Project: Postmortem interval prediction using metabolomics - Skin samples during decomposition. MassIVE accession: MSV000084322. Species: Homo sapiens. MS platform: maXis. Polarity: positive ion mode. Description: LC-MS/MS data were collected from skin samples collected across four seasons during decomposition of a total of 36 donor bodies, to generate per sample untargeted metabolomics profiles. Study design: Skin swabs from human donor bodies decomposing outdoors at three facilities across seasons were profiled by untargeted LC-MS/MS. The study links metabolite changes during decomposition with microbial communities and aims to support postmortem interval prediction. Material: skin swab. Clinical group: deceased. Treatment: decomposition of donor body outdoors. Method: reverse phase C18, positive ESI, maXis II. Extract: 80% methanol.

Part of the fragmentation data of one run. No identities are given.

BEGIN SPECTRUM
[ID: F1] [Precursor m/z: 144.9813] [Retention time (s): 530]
No.|mz|Relative
1|121.9669|1.00
2|144.9845|0.69
END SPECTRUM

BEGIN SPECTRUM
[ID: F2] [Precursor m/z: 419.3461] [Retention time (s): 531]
No.|mz|Relative
1|419.3443|1.00
2|331.2965|0.13
3|171.0435|0.12
4|218.1233|0.10
5|252.0484|0.09
6|277.1992|0.09
7|417.3691|0.09
8|272.0661|0.08
9|417.1105|0.08
10|165.1237|0.06
END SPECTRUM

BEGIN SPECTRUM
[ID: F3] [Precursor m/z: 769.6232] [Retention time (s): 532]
No.|mz|Relative
1|283.2565|1.00
2|175.1297|0.99
3|766.6038|0.78
4|291.2054|0.65
5|314.2743|0.60
6|309.2896|0.59
7|261.1110|0.56
8|118.0973|0.52
9|219.1586|0.51
10|429.3138|0.50
END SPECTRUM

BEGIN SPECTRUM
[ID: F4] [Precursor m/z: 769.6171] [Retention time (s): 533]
No.|mz|Relative
1|769.6180|1.00
2|233.1784|0.05
3|115.0744|0.04
4|291.2174|0.03
5|283.2708|0.03
6|767.5856|0.03
7|117.0945|0.03
8|175.1365|0.03
9|471.2685|0.03
10|737.5184|0.03
END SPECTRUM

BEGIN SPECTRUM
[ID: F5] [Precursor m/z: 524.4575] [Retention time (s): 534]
No.|mz|Relative
1|224.1987|1.00
2|242.2106|0.57
3|506.4572|0.35
4|225.2025|0.24
5|260.2238|0.11
6|506.4005|0.08
7|243.2148|0.08
8|507.4523|0.07
9|224.1500|0.05
10|508.4510|0.05
END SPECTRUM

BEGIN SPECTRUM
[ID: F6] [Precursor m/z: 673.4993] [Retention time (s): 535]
No.|mz|Relative
1|673.5032|1.00
2|671.4945|0.13
3|335.2087|0.10
4|671.4384|0.09
5|334.6841|0.07
6|377.3315|0.07
7|93.0693|0.06
8|263.2332|0.06
9|653.4977|0.05
10|241.1731|0.05
END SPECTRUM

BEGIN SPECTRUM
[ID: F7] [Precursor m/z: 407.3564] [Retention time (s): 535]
No.|mz|Relative
1|389.3334|1.00
2|270.2449|0.94
3|121.0938|0.93
4|337.1111|0.90
5|231.1564|0.86
6|203.1894|0.74
7|211.1514|0.72
8|231.1803|0.64
9|145.0881|0.62
10|405.3483|0.60
END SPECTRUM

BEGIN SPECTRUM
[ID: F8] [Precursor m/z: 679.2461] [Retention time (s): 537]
No.|mz|Relative
1|365.1396|1.00
2|337.1015|0.43
3|676.5045|0.37
4|365.1056|0.30
5|366.1189|0.17
6|366.1489|0.17
7|677.4377|0.13
8|677.5381|0.13
9|283.2681|0.10
10|239.2377|0.09
END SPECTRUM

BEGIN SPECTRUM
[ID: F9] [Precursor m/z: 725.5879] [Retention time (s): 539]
No.|mz|Relative
1|725.5861|1.00
2|240.1990|0.07
3|608.3969|0.05
4|262.2533|0.04
5|655.5001|0.04
6|272.2683|0.04
7|723.5673|0.03
8|284.2762|0.03
9|168.1315|0.03
10|209.1028|0.03
END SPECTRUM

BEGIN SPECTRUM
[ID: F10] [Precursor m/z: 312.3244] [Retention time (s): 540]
No.|mz|Relative
1|312.3217|1.00
2|294.3065|0.23
3|225.2144|0.22
4|149.0538|0.18
5|149.0277|0.16
6|86.1002|0.15
7|293.2096|0.15
8|127.1170|0.15
9|88.0968|0.13
10|147.0896|0.13
END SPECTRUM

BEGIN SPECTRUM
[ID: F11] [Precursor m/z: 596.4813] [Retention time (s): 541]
No.|mz|Relative
1|596.4791|1.00
2|224.1997|0.11
3|411.3455|0.11
4|337.0883|0.11
5|594.4785|0.08
6|316.2426|0.08
7|593.4513|0.07
8|412.3229|0.07
9|593.4965|0.07
10|355.2917|0.06
END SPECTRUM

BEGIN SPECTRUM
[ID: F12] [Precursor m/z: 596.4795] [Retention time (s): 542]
No.|mz|Relative
1|224.2015|1.00
2|229.1456|0.64
3|242.2108|0.54
4|298.2248|0.50
5|411.3505|0.41
6|578.5040|0.36
7|579.4412|0.35
8|339.2916|0.34
9|339.2164|0.33
10|139.0693|0.33
END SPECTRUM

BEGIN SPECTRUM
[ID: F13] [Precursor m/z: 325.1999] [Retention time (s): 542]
No.|mz|Relative
1|325.1983|1.00
2|323.3231|0.13
3|251.1718|0.11
4|267.1311|0.10
5|207.1379|0.10
6|117.0915|0.08
7|180.1840|0.06
8|167.8104|0.05
9|281.2162|0.05
10|277.1626|0.04
END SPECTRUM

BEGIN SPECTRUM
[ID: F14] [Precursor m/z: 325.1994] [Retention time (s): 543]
No.|mz|Relative
1|122.1074|1.00
2|323.3340|0.80
3|240.1154|0.67
4|267.2021|0.62
5|171.1334|0.54
6|251.2486|0.49
7|264.1938|0.46
8|172.0666|0.38
END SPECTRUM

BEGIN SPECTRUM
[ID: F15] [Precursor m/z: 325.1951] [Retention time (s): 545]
No.|mz|Relative
1|325.1970|1.00
2|267.1588|0.08
3|269.1116|0.08
4|98.0926|0.07
5|323.1807|0.06
6|211.0623|0.05
END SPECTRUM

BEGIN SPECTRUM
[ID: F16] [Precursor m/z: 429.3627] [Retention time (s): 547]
No.|mz|Relative
1|165.0807|1.00
2|163.1124|0.62
3|205.1154|0.46
4|109.0895|0.45
5|334.3413|0.38
6|201.1299|0.30
7|165.0318|0.29
8|189.1561|0.29
9|143.0757|0.28
10|123.1165|0.27
END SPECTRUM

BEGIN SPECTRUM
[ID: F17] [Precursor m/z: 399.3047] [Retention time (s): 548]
No.|mz|Relative
1|399.3099|1.00
2|147.0657|0.18
3|383.3639|0.15
4|163.0609|0.14
5|199.0618|0.14
6|245.2296|0.13
7|245.1942|0.11
8|338.3217|0.11
9|161.1232|0.10
10|315.2137|0.10
END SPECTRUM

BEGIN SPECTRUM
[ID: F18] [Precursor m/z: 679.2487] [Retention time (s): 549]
No.|mz|Relative
1|365.1393|1.00
2|366.1337|0.36
3|337.1036|0.34
4|283.2631|0.28
5|677.5140|0.15
6|676.6032|0.13
7|338.1022|0.11
8|676.5325|0.10
9|677.4662|0.09
10|283.2141|0.07
END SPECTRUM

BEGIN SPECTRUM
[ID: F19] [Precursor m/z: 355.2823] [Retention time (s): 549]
No.|mz|Relative
1|335.2484|1.00
2|222.0449|0.79
3|353.3004|0.78
4|277.2213|0.71
5|353.2838|0.64
6|295.2383|0.55
END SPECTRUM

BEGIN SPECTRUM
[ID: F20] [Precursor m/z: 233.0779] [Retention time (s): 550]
No.|mz|Relative
1|233.0777|1.00
2|233.0312|0.14
3|232.1180|0.14
4|233.1716|0.10
END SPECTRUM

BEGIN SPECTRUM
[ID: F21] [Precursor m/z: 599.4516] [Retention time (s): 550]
No.|mz|Relative
1|599.4583|1.00
2|412.3584|0.64
3|411.3525|0.59
4|317.1899|0.56
5|319.2258|0.50
6|365.1378|0.45
7|597.4615|0.37
8|282.1456|0.36
9|188.1209|0.35
10|479.3836|0.32
END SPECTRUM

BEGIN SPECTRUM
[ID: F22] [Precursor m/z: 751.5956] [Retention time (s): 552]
No.|mz|Relative
1|751.6011|1.00
2|748.6525|0.04
3|749.6521|0.03
4|748.5244|0.03
5|98.0602|0.02
6|617.5684|0.02
7|524.3777|0.02
8|467.2923|0.02
9|717.5521|0.02
10|170.0596|0.02
END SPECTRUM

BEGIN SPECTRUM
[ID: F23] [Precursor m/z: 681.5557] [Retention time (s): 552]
No.|mz|Relative
1|681.5626|1.00
2|365.1290|0.36
3|337.1037|0.24
4|366.1442|0.13
5|337.0628|0.05
6|283.2602|0.03
7|678.5959|0.02
8|679.5412|0.02
9|195.1301|0.02
10|239.1992|0.02
END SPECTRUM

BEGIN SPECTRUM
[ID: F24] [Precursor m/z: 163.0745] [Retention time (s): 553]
No.|mz|Relative
1|163.0782|1.00
2|105.0323|0.69
3|130.0273|0.09
4|106.0302|0.05
END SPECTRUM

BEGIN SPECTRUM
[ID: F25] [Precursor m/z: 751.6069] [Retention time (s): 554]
No.|mz|Relative
1|751.6016|1.00
2|749.6389|0.04
3|750.0704|0.03
4|141.0935|0.03
5|283.2520|0.03
6|475.3127|0.03
7|493.3580|0.03
8|749.5498|0.03
9|269.2043|0.02
10|310.2669|0.02
END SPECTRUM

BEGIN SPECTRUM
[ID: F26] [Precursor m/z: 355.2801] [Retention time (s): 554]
No.|mz|Relative
1|295.1985|1.00
2|353.2043|0.98
3|243.2434|0.84
4|311.1992|0.82
5|285.0261|0.69
END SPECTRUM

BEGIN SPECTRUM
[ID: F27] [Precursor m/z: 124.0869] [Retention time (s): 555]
No.|mz|Relative
1|124.0874|1.00
2|78.0443|0.04
END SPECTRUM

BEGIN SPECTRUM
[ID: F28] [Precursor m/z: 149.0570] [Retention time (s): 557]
No.|mz|Relative
1|149.0579|1.00
2|105.0270|0.05
3|84.1148|0.03
4|124.9613|0.01
END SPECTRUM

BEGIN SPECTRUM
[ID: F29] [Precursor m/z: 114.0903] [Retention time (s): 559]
No.|mz|Relative
1|114.0914|1.00
2|114.0681|0.24
3|114.0378|0.22
END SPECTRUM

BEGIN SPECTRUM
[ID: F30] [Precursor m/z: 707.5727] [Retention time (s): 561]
No.|mz|Relative
1|365.1379|1.00
2|175.1341|0.29
3|366.1163|0.22
4|366.1430|0.22
5|227.2061|0.16
6|117.0953|0.15
7|117.0764|0.12
8|310.2736|0.12
9|115.0734|0.11
10|98.0717|0.11
END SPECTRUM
